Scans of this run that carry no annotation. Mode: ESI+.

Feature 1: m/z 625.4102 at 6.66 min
> 40 % at m/z 622.0286.
10–40 % at m/z 623.0314 540.0046.
≤ 10 % at m/z 477.9893 558.0182 393.9710 455.9872 475.9939 541.0061 331.9538.

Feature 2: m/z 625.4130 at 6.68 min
> 40 % at m/z 622.0289.
10–40 % at m/z 623.0311 540.0054.
≤ 10 % at m/z 558.0172 477.9882 393.9693 475.9937 455.9863 415.9722 541.0074.

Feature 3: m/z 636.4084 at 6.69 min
> 40 % at m/z 636.4070.
≤ 10 % at m/z 633.3820 133.0874 103.0760 89.0594 197.0749 159.1387 145.1252 223.0935 115.1107 101.0957 147.1019.

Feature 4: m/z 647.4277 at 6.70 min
> 40 % at m/z 159.1362 89.0611 614.3915 614.9023.
10–40 % at m/z 133.0867 189.1512 123.0881 181.0877 329.1913 177.1085 186.1191 352.2327 347.2101 323.1392 333.1689 165.0541.

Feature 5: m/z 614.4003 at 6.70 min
> 40 % at m/z 614.3925.
≤ 10 % at m/z 133.0859 89.0594 103.0767 611.3732 101.0931 309.1662 177.1096 153.0520 159.1391.

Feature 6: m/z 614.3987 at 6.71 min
> 40 % at m/z 614.3929.
≤ 10 % at m/z 133.0869 611.3816 159.1359 89.0609 195.0965 147.1018 611.3474 129.0916 177.1131 123.0415 101.0957 191.1288 134.0849 137.0565 125.0978 145.1245 101.0590.

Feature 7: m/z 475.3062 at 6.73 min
> 40 % at m/z 475.3041.
≤ 10 % at m/z 472.2930 101.0618 419.1860 197.0782 421.2306 473.2070.

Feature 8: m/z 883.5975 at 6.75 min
> 40 % at m/z 883.5970.
≤ 10 % at m/z 371.1694 881.5856 421.2258.

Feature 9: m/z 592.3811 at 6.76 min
> 40 % at m/z 592.3788.
≤ 10 % at m/z 89.0607 147.1021 589.3658 589.8683 159.1382 101.0983 305.1404 133.0866 97.0634 153.0908 87.0435 186.1259 107.0829 115.1135 103.0790.

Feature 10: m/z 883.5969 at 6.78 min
> 40 % at m/z 883.5949.
≤ 10 % at m/z 371.1677 164.9240 881.5774.

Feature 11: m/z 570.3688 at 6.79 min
> 40 % at m/z 570.3670.
≤ 10 % at m/z 89.0600 159.1391 567.3628 567.8616 123.0429 135.0784 103.0734 133.0864 279.1178 147.0982 137.0538 123.0776 105.0715 193.0828 353.1615 271.1237.

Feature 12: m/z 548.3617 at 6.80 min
> 40 % at m/z 545.3450 371.1571 89.0591 123.0423 101.0950 103.0754 133.0825 129.0937 546.3492 98.9769 147.0788 147.1043.

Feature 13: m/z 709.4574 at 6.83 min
> 40 % at m/z 709.4531.
≤ 10 % at m/z 133.0853 159.1379 89.0602 101.0959 131.1069 145.1203 319.1890 479.2581 161.1141 85.0662 177.1176.

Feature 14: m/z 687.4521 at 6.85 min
> 40 % at m/z 687.4443.
≤ 10 % at m/z 89.0623 147.1026 181.0876 133.0830 87.0443 684.4351 684.9367 159.1385 191.1314 123.0458 565.3266 103.0759 325.1669.

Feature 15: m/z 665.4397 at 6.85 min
> 40 % at m/z 665.4331.
≤ 10 % at m/z 133.0872 89.0603 663.4104 144.0789 177.1111 101.0973 662.9191 179.1158 662.4058.

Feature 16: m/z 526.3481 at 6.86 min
> 40 % at m/z 526.3449.
≤ 10 % at m/z 237.1079 103.0785 523.3385 209.0814 89.0602 177.1152 101.0600 87.0467 133.0903 469.2978 123.0410 101.0989 367.1864 193.0870 467.2021 159.1402.

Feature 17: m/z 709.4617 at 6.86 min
> 40 % at m/z 709.4583.
≤ 10 % at m/z 707.4625 133.0861 101.1026 89.0635 145.1234 181.0802 164.1091 163.0737.

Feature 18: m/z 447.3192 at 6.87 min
> 40 % at m/z 273.2259 255.2157.
10–40 % at m/z 161.1359 256.2199 274.2331 147.1214.
≤ 10 % at m/z 133.1039 173.1346 447.3148 162.1379 107.0876 165.0521 159.1201 145.1035 160.1225 148.1246 123.1209 275.2332.

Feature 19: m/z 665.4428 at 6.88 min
> 40 % at m/z 665.4403.
≤ 10 % at m/z 133.0889 177.1166 101.0980 193.0866 121.1063 323.1679 103.0771 175.1368 491.2799 663.4506 321.1411.

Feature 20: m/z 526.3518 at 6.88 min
> 40 % at m/z 526.3503.
≤ 10 % at m/z 209.0774 523.8466 133.0883 89.0623 101.0975 237.1129 213.1169 123.0792 469.3056 353.1994 467.2146 179.1088 171.0346 524.6669.

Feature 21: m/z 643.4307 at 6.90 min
> 40 % at m/z 643.4280.
≤ 10 % at m/z 133.0889 89.0626 101.0982 103.0769 640.4114 147.1044 137.0988 641.7269 385.1918 179.1174 117.0960 160.0808.

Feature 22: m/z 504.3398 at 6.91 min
> 40 % at m/z 504.3378.
≤ 10 % at m/z 133.0934 103.0794 157.0201 253.1530 89.0601 207.1104 241.9970.

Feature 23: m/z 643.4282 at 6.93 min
> 40 % at m/z 643.4281.
≤ 10 % at m/z 89.0620 133.0890 159.1407 129.0922 641.4109 237.1110 371.1707 103.0761 221.0749 622.0657 640.4240 191.1360.

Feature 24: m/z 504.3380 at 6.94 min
> 40 % at m/z 504.3372.
≤ 10 % at m/z 89.0624 133.0890 311.1630 293.1796 123.0443.

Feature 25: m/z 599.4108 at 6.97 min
> 40 % at m/z 133.0882 89.0636.
10–40 % at m/z 101.0980 145.1273 597.3638 596.3920 137.0580 237.1141 181.0874 233.1799 326.1606 193.0867 179.1073.

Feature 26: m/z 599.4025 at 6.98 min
> 40 % at m/z 599.3986.
≤ 10 % at m/z 89.0624 133.0892 353.1595 147.1050 578.0409 101.0638 596.3931 251.1311 293.1422 597.3945 177.1144 103.0757 186.1288 255.1250 265.2554 195.1032 237.1482.

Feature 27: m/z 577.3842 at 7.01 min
> 40 % at m/z 577.3802.
≤ 10 % at m/z 89.0620 147.1028 133.0862 103.0770 193.0860 159.1399 179.1093 131.1091 283.1847 153.0544 574.3757 323.2634 575.3002 574.8581 199.0981.

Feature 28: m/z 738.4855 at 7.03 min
> 40 % at m/z 738.4797.
≤ 10 % at m/z 89.0626 735.9678 159.1402 191.1297.

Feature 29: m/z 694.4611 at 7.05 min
> 40 % at m/z 89.0602 133.0868 147.0998 177.1093.
10–40 % at m/z 80.9497 153.0518 101.0963 253.1054 293.1800 159.1391 87.0822.

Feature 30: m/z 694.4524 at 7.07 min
> 40 % at m/z 694.4462.
≤ 10 % at m/z 103.0790 159.1376 123.0790 145.1240 101.0947 133.0858 691.4399 191.1224 691.3655 115.0774 203.1652 345.2319 143.1074 197.0787.

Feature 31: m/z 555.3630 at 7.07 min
> 40 % at m/z 555.3607.
≤ 10 % at m/z 552.3580 89.0592 133.0854 103.0737 553.3558 351.1830 195.0978 193.0844 209.0770 123.0427 177.1126 230.1511 147.1010 237.1167.

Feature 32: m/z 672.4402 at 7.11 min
> 40 % at m/z 672.4337.
≤ 10 % at m/z 89.0611 371.1715 101.0954 177.1115 123.0789 307.1604 381.2245 133.0805 145.1219 131.1066 295.1472 137.0542 237.1121 197.0785 147.1023 123.0408 670.7568.

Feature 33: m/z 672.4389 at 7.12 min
> 40 % at m/z 672.4361.
≤ 10 % at m/z 89.0613 133.0848 237.1119 177.1092 669.4174 305.1761 325.1609 147.1009 101.0616 367.1648 137.0559 117.0941.

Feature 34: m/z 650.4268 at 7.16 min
> 40 % at m/z 650.4216.
≤ 10 % at m/z 89.0610 297.0862 147.1003 647.4036 101.0949 157.0994 237.1104 97.0641 179.1049.

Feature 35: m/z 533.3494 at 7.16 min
> 40 % at m/z 533.3475.
≤ 10 % at m/z 531.3528 123.0413 279.0733 103.0740 133.0836 474.3316 473.3245 237.1085.

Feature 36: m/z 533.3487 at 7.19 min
> 40 % at m/z 533.3474.
≤ 10 % at m/z 531.3824 89.0613 161.1164.

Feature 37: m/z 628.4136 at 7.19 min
> 40 % at m/z 628.4080.
≤ 10 % at m/z 626.7302 89.0596 625.3969 133.0842 177.1123 147.1000 327.2738 179.0663 295.1514 237.1115 253.1373 625.0361 123.0774.

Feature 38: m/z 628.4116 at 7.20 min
> 40 % at m/z 628.4077.
≤ 10 % at m/z 89.0599 197.0788 625.0318 626.7300 625.3976 101.0588 103.0762 101.0963 311.1452 123.0423 295.1476 625.9143 309.1385.

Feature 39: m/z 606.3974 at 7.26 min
> 40 % at m/z 606.3931.
10–40 % at m/z 297.0852.
≤ 10 % at m/z 89.0616 298.0885 223.0943 343.1706 191.0703 137.0577 321.2424 279.0750 251.0916 363.1407 80.9480.

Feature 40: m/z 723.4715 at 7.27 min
> 40 % at m/z 723.4675.
≤ 10 % at m/z 343.2242 133.0858 721.5106 721.4045 267.0827 255.1246 159.1354 721.4702 145.1238 137.0552 345.2325.

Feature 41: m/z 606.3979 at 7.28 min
> 40 % at m/z 606.3956.
10–40 % at m/z 297.0834.
≤ 10 % at m/z 279.0714 123.0422 123.0793 321.2373 251.1256 319.1584 343.2197 103.0724 309.1973 89.0615 137.0586 295.1515.

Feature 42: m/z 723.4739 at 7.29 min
> 40 % at m/z 723.4685.
≤ 10 % at m/z 131.1062 193.0873 721.5012 181.0833 103.0743 343.2264 721.4514.

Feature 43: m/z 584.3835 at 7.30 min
> 40 % at m/z 584.3814.
≤ 10 % at m/z 133.0870 582.6995 582.3715 103.0755 163.0748 177.1100 159.1396 293.1340 123.0414 89.0604 153.0502 253.1390 147.1020 581.3722 558.0037 237.1449.

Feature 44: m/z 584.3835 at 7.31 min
> 40 % at m/z 584.3837.
≤ 10 % at m/z 582.7000 159.1359 341.1562 89.0575 133.0851 233.1192 267.1140 158.0888 205.0462 237.1115 343.2214 213.1154 103.0762.

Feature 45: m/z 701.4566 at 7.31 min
> 40 % at m/z 701.4545.
≤ 10 % at m/z 123.0413 89.0631 145.1197 147.1008 223.0944 103.0788 385.1735 699.4490 336.9759 397.1673 101.0965 698.4519 323.1444 197.0762 251.1273.

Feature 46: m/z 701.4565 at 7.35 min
> 40 % at m/z 701.4545.
≤ 10 % at m/z 147.1007 209.0819 133.0860 345.2393 237.1101 269.1383 101.0592 273.1045 159.1368 251.1265 399.2029 455.2206.

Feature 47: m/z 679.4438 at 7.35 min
> 40 % at m/z 679.4422.
≤ 10 % at m/z 133.0850 147.1042 251.0852 97.0654 103.0752 123.0420 89.0605.

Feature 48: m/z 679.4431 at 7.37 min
> 40 % at m/z 679.4425.
≤ 10 % at m/z 133.0870 345.2390 309.1484 89.0620 677.2847 677.3988.

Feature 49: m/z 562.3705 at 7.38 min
> 40 % at m/z 562.3681.
≤ 10 % at m/z 197.0813 374.2220.

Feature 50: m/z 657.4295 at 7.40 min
> 40 % at m/z 657.4301.
≤ 10 % at m/z 133.0856 123.0403 237.1091 89.0587 655.4190 147.0986 195.0962.

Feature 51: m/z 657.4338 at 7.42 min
> 40 % at m/z 657.4290.
≤ 10 % at m/z 123.0408 655.4099 89.0611 123.0810 197.0780 223.0920 133.0829 145.1201 154.0625 343.2187 655.7441.

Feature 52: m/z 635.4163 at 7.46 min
> 40 % at m/z 635.4160.
≤ 10 % at m/z 295.1521 373.2216 311.1510 133.0861 345.2338 209.0765 633.8920 285.1304 89.0588 375.0257 197.0796 213.1106 137.0569 238.1483.

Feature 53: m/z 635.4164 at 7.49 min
> 40 % at m/z 635.4135.
≤ 10 % at m/z 209.0772 133.0846 291.1254 329.1522 633.4244 633.4725 195.1017 251.0895 123.0407.

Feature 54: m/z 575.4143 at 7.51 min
> 40 % at m/z 575.4139.
10–40 % at m/z 573.0327.
≤ 10 % at m/z 572.6945 573.3723 195.0964 573.6968 223.0898 181.0837 317.2202 237.1067 123.0400 121.0594 207.0998 225.1136.

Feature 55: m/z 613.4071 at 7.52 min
> 40 % at m/z 613.4001.
≤ 10 % at m/z 133.0865 611.3774 89.0591 298.0840 103.0769 297.0841 311.1459 195.1029 123.0399 237.1093 295.1572 223.0975 273.0729.

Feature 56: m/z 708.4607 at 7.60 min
> 40 % at m/z 708.4637.
≤ 10 % at m/z 381.1768 193.0848 133.0846 137.0962.

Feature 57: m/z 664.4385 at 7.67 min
> 40 % at m/z 664.4373.
10–40 % at m/z 374.2997 133.0869.
≤ 10 % at m/z 307.1572 123.0419 307.1203 99.0453 223.0879.

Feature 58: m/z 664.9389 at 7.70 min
> 40 % at m/z 664.9366.
10–40 % at m/z 374.2960 181.0832.
≤ 10 % at m/z 123.0803 327.1520 193.0852 205.1454 195.1408.

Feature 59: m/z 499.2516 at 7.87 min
> 40 % at m/z 295.1475 181.0853 255.1199 309.1715 497.2666 237.1037 124.0859 267.1185 221.1190 369.1944 277.1422 235.1310 99.0438 195.1002.

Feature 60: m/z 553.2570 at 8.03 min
> 40 % at m/z 553.2581.
≤ 10 % at m/z 550.6225 237.1115 419.1758 123.0430 209.0767 195.0999 179.1090 401.2857 551.6341 293.1395 551.3475 355.1837 309.1681.

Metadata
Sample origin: Ceratotherium simum simum
MS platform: maXis
Preparation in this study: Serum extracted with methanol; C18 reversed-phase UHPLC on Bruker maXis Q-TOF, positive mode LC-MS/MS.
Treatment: undigested
Material: serum
Extract: methanol
Dataset: SD Zoo - Rhino serum - 2020
Tags: Rhino, serum metabolome
